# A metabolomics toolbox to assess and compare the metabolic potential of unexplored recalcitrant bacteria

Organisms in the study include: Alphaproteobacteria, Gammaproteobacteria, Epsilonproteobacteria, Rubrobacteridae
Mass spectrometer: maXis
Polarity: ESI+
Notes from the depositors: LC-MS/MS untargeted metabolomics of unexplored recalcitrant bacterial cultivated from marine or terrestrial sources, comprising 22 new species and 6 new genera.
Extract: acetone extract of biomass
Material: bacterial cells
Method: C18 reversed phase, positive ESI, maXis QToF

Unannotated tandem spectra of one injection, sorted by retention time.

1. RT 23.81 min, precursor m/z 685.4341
685.4332 100
683.4755 1
634.4311 1
682.9548 1
634.9329 1

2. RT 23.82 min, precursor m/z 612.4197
612.4201 100
610.4329 48
610.3975 7
610.8998 5
309.2775 2
589.4057 1
307.2635 1

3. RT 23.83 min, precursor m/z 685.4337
685.4340 100
682.9559 1
683.4763 1

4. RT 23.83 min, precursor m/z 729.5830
729.5829 100
686.4370 9
687.4407 3
685.4325 1
688.4424 1

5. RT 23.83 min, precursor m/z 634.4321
634.4323 100
632.4451 7
569.4539 1

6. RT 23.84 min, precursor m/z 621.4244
621.4249 100
619.4436 6

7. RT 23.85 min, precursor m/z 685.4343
685.4345 100
683.4752 1
682.9551 1

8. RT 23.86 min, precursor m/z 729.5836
729.5836 100
686.4377 10
687.4407 4
695.4617 1
685.4345 1
688.4449 1

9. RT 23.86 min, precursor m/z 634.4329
634.4320 100
632.4449 13
569.4517 4
90.9764 1
597.8896 1
309.2790 1

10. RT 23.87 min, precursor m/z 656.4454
656.4449 100
654.4582 7
588.3626 1
580.3678 1
588.8640 1

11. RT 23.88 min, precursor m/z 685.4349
685.4338 100
683.4777 2
682.9568 1

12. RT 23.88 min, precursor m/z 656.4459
656.4450 100
654.4589 5
